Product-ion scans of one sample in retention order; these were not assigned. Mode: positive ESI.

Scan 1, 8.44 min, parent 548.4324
mass/charge:
115.111; 117.090; 173.153; 231.196; 539.914; 540.414; 540.919; 542.391; 542.894; 548.426
height:
13; 9; 18; 8; 81; 61; 20; 15; 18; 100

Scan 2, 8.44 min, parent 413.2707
mass/charge:
103.055; 151.112; 159.114; 213.166; 226.954; 301.141; 302.148; 395.368; 396.371; 413.266
height:
4; 5; 6; 4; 4; 16; 6; 9; 5; 100

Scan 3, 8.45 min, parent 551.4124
mass/charge:
115.112; 173.154; 539.911; 540.413; 542.393; 542.891; 548.426; 548.926; 549.430; 551.406
height:
18; 23; 47; 53; 34; 34; 61; 50; 24; 100

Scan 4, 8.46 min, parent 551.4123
mass/charge:
173.154; 539.914; 540.416; 540.917; 542.393; 542.891; 548.427; 548.929; 549.431; 551.405
height:
32; 57; 67; 26; 34; 31; 74; 62; 31; 100

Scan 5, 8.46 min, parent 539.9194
mass/charge:
115.111; 117.091; 173.154; 174.161; 175.131; 231.196; 233.175; 269.722; 298.738; 371.240
height:
44; 37; 100; 26; 24; 52; 31; 24; 43; 24

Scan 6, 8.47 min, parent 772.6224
mass/charge:
133.085; 152.083; 256.042; 272.195; 385.369; 386.386; 580.460; 755.589; 757.537; 772.611
height:
11; 8; 7; 6; 6; 11; 6; 20; 7; 100

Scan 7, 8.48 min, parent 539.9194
mass/charge:
115.111; 117.091; 173.154; 214.158; 231.196; 233.174; 269.717; 298.743; 301.216; 539.912
height:
48; 22; 80; 18; 29; 34; 30; 31; 29; 100

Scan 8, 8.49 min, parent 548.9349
mass/charge:
115.111; 117.091; 173.154; 231.194; 539.913; 540.414; 540.915; 542.390; 542.894; 548.928
height:
19; 16; 43; 15; 100; 71; 31; 33; 22; 71

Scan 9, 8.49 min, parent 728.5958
mass/charge:
130.095; 253.294; 265.166; 385.377; 459.276; 641.471; 711.563; 712.555; 725.502; 728.589
height:
8; 10; 9; 9; 12; 9; 23; 22; 11; 100

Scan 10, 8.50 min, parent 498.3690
mass/charge:
165.086; 166.096; 249.142; 297.215; 331.227; 346.237; 355.259; 356.265; 373.261; 498.365
height:
25; 22; 26; 28; 23; 17; 94; 38; 17; 100

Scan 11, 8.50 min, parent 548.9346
mass/charge:
115.112; 173.153; 231.195; 269.718; 539.912; 540.412; 540.916; 542.390; 542.893; 548.928
height:
15; 32; 18; 13; 68; 56; 20; 38; 17; 100

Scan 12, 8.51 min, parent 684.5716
mass/charge:
203.183; 221.137; 284.182; 295.263; 385.376; 452.848; 667.534; 668.544; 682.686; 684.562
height:
9; 10; 8; 9; 9; 8; 34; 21; 9; 100

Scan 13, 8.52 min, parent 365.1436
mass/charge:
130.075; 133.102; 228.166; 321.200; 329.321; 363.153
height:
61; 77; 100; 68; 71; 65

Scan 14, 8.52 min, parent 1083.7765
mass/charge:
119.095; 231.200; 499.261; 585.376; 1078.821; 1079.827; 1080.825; 1081.825; 1081.901; 1083.771
height:
6; 7; 10; 7; 14; 32; 19; 8; 8; 100

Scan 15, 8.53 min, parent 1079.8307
mass/charge:
101.095; 109.101; 173.153; 174.156; 284.812; 425.289; 1026.004; 1061.791; 1076.794; 1079.818
height:
13; 11; 19; 14; 11; 11; 13; 14; 14; 100

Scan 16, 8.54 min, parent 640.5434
mass/charge:
133.084; 177.114; 265.166; 297.317; 371.227; 385.369; 623.508; 624.513; 625.510; 640.535
height:
14; 10; 7; 11; 11; 8; 39; 29; 10; 100

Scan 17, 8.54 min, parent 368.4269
mass/charge:
109.097; 203.024; 267.157; 366.139; 368.425
height:
3; 4; 3; 12; 100

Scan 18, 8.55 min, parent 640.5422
mass/charge:
133.086; 177.113; 221.139; 265.161; 385.369; 579.472; 623.508; 624.509; 625.531; 640.536
height:
14; 22; 12; 12; 16; 11; 49; 30; 14; 100

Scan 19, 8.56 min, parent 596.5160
mass/charge:
133.085; 141.110; 177.112; 221.138; 327.200; 341.342; 579.479; 580.487; 582.495; 596.508
height:
22; 17; 21; 16; 35; 14; 100; 32; 15; 90

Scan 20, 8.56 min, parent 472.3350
mass/charge:
113.133; 125.098; 131.085; 151.098; 219.212; 277.144; 375.345; 376.348; 377.349; 403.233
height:
9; 9; 9; 27; 9; 9; 100; 29; 12; 10

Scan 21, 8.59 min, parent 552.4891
mass/charge:
133.086; 221.141; 239.144; 283.175; 297.316; 385.375; 535.456; 536.457; 537.460; 552.481
height:
19; 10; 8; 22; 7; 11; 100; 25; 10; 54

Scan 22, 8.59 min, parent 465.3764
mass/charge:
119.082; 121.100; 122.070; 149.128; 157.121; 174.141; 223.208; 367.044; 463.355; 465.371
height:
4; 5; 5; 4; 5; 5; 7; 4; 10; 100

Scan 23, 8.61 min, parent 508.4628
mass/charge:
127.149; 133.086; 177.111; 239.149; 240.154; 341.337; 491.430; 492.433; 493.440; 508.461
height:
6; 8; 9; 20; 6; 7; 100; 43; 9; 8

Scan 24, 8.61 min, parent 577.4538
mass/charge:
115.111; 173.154; 568.932; 569.433; 569.938; 571.407; 571.917; 574.406; 575.438; 577.447
height:
8; 16; 50; 29; 21; 13; 12; 9; 10; 100

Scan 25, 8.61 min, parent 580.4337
mass/charge:
141.111; 173.154; 568.939; 569.434; 569.940; 570.437; 571.413; 577.448; 577.946; 578.450
height:
30; 28; 58; 46; 26; 24; 36; 100; 87; 43

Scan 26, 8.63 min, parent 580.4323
mass/charge:
115.110; 173.153; 568.938; 569.437; 569.934; 571.413; 577.449; 577.947; 578.453; 580.428
height:
19; 25; 48; 42; 17; 21; 62; 67; 39; 100

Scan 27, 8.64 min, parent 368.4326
mass/charge:
145.099; 201.159; 213.171; 268.257; 327.149; 339.166; 345.203; 366.137
height:
31; 30; 41; 30; 34; 30; 38; 100

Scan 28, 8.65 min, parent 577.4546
mass/charge:
115.111; 117.091; 173.154; 231.195; 269.720; 568.935; 569.434; 569.937; 571.410; 577.447
height:
9; 8; 19; 7; 7; 43; 35; 12; 10; 100

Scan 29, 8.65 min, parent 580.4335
mass/charge:
115.111; 173.153; 568.931; 569.438; 569.939; 571.414; 577.446; 577.949; 578.450; 580.426
height:
19; 35; 34; 56; 17; 28; 68; 83; 44; 100

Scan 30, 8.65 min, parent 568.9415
mass/charge:
115.112; 117.092; 173.153; 231.195; 233.173; 269.718; 291.216; 298.742; 347.273; 568.935
height:
27; 22; 94; 27; 22; 19; 19; 17; 17; 100

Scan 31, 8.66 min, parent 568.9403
mass/charge:
115.111; 173.154; 214.154; 231.195; 233.172; 243.179; 269.718; 270.218; 298.740; 568.936
height:
37; 64; 18; 25; 24; 25; 43; 22; 34; 100

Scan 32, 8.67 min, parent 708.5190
mass/charge:
327.077; 365.130; 383.144; 384.145; 439.200; 440.203; 495.266; 663.451; 664.458; 708.511
height:
32; 11; 67; 16; 63; 22; 56; 61; 33; 100

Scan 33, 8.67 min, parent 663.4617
mass/charge:
310.204; 327.079; 328.086; 383.138; 439.201; 551.328; 607.382; 608.390; 661.474; 663.453
height:
11; 36; 10; 27; 26; 21; 24; 13; 12; 100

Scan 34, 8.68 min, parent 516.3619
mass/charge:
177.091; 195.122; 200.173; 418.995; 419.372; 420.376; 421.373; 436.400; 441.357; 513.382
height:
12; 17; 10; 10; 100; 33; 11; 17; 14; 10

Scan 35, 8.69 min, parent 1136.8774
mass/charge:
98.105; 115.110; 152.972; 231.191; 279.074; 440.328; 463.983; 564.256; 581.395; 644.845
height:
83; 100; 88; 71; 83; 88; 83; 96; 92; 79

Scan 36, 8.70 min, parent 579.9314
mass/charge:
115.112; 117.091; 173.154; 568.934; 569.432; 569.938; 571.410; 577.446; 577.948; 579.925
height:
14; 10; 22; 31; 22; 13; 15; 72; 63; 100

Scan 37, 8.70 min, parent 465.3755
mass/charge:
107.086; 157.989; 175.105; 175.147; 177.121; 191.155; 193.131; 401.315; 463.355; 465.370
height:
6; 5; 6; 5; 6; 6; 6; 5; 88; 100

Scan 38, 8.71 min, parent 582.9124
mass/charge:
115.111; 173.154; 214.156; 272.196; 571.409; 571.912; 579.923; 580.427; 580.928; 582.906
height:
11; 14; 10; 11; 23; 16; 83; 100; 49; 62

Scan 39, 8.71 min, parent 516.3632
mass/charge:
177.089; 195.124; 312.287; 313.310; 322.180; 419.370; 420.375; 421.380; 436.401; 514.347
height:
16; 15; 14; 10; 14; 100; 20; 16; 15; 12

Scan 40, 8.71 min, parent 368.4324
mass/charge:
105.074; 142.080; 172.119; 299.034; 324.322; 366.139
height:
50; 72; 58; 58; 58; 100

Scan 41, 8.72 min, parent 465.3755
mass/charge:
133.089; 134.096; 155.096; 254.955; 381.312; 447.400; 458.297; 462.434; 463.354; 465.370
height:
2; 2; 2; 3; 3; 3; 2; 2; 43; 100

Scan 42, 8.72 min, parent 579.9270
mass/charge:
173.152; 269.718; 568.935; 569.436; 569.935; 571.414; 571.914; 577.446; 577.950; 579.925
height:
19; 11; 34; 32; 11; 11; 11; 58; 53; 100

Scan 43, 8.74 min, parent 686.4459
mass/charge:
151.111; 203.155; 295.271; 328.087; 365.123; 384.146; 665.459; 666.468; 684.488; 686.438
height:
5; 5; 13; 8; 5; 8; 11; 12; 6; 100

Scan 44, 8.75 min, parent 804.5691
mass/charge:
112.089; 141.113; 142.116; 495.267; 496.274; 664.453; 733.502; 734.508; 801.602; 802.594
height:
49; 100; 16; 17; 13; 12; 16; 11; 16; 12

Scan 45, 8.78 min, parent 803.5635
mass/charge:
112.087; 141.113; 142.114; 439.205; 466.373; 496.264; 551.330; 664.484; 733.508; 803.558
height:
16; 100; 12; 11; 8; 11; 10; 7; 7; 11

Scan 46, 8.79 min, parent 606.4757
mass/charge:
152.058; 173.153; 231.194; 524.455; 529.406; 597.957; 598.454; 600.431; 604.467; 606.469
height:
6; 8; 7; 7; 8; 21; 15; 5; 7; 100

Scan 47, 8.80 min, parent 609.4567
mass/charge:
115.113; 173.153; 231.197; 529.407; 598.452; 598.963; 600.427; 606.470; 606.969; 607.468
height:
19; 22; 17; 22; 17; 14; 14; 64; 100; 59

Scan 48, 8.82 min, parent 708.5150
mass/charge:
327.078; 383.141; 384.147; 439.201; 440.206; 495.265; 608.395; 663.454; 664.455; 708.512
height:
30; 70; 31; 79; 23; 42; 14; 100; 33; 88

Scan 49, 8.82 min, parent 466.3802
mass/charge:
163.149; 191.147; 195.131; 205.095; 217.186; 227.152; 253.212; 350.271; 424.322; 425.113
height:
100; 85; 85; 78; 85; 78; 78; 81; 93; 96

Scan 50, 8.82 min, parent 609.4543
mass/charge:
173.152; 231.196; 597.953; 598.457; 598.957; 600.432; 600.931; 606.466; 606.971; 607.471
height:
22; 12; 24; 29; 20; 12; 13; 95; 100; 33

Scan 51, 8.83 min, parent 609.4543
mass/charge:
115.110; 173.153; 597.954; 598.457; 598.954; 600.430; 606.466; 606.969; 607.472; 609.446
height:
15; 20; 28; 27; 13; 20; 99; 90; 50; 100

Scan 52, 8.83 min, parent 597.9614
mass/charge:
115.112; 141.113; 173.153; 231.193; 232.205; 233.173; 269.717; 270.221; 272.199; 298.739
height:
26; 83; 100; 39; 21; 34; 21; 31; 27; 36

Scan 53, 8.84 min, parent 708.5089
mass/charge:
327.077; 383.140; 384.143; 439.203; 440.205; 495.266; 496.266; 663.451; 664.450; 708.512
height:
46; 82; 15; 100; 17; 33; 19; 90; 39; 62

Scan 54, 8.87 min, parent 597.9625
mass/charge:
115.111; 141.114; 173.153; 214.152; 231.195; 233.175; 243.176; 272.197; 298.740; 597.957
height:
35; 31; 100; 20; 33; 22; 25; 19; 21; 95

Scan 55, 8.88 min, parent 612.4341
mass/charge:
173.153; 214.156; 600.434; 600.936; 601.435; 608.945; 609.449; 609.948; 610.450; 612.427
height:
16; 8; 13; 15; 9; 98; 100; 79; 31; 42

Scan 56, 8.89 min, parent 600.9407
mass/charge:
115.112; 117.091; 173.153; 175.134; 231.197; 233.174; 269.716; 597.957; 598.458; 598.957
height:
44; 23; 100; 27; 42; 25; 32; 68; 77; 27

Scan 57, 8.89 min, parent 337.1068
mass/charge:
125.091; 317.271; 335.185; 335.301; 337.107
height:
6; 7; 12; 4; 100

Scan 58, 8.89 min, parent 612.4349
mass/charge:
115.112; 173.154; 185.134; 600.434; 600.932; 608.946; 609.448; 609.949; 610.448; 612.427
height:
6; 13; 7; 8; 7; 86; 100; 39; 21; 31

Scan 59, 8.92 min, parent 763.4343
mass/charge:
95.090; 250.266; 251.191; 262.215; 265.101; 309.129; 524.008; 643.475; 644.475; 763.424
height:
8; 7; 7; 6; 6; 6; 7; 15; 8; 100

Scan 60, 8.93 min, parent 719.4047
mass/charge:
141.113; 177.089; 213.990; 217.198; 599.454; 600.456; 716.523; 716.660; 717.497; 719.398
height:
9; 7; 7; 7; 25; 11; 15; 12; 7; 100

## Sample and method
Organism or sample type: Homo sapiens
Mass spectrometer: maXis
Material: skin swab
Title: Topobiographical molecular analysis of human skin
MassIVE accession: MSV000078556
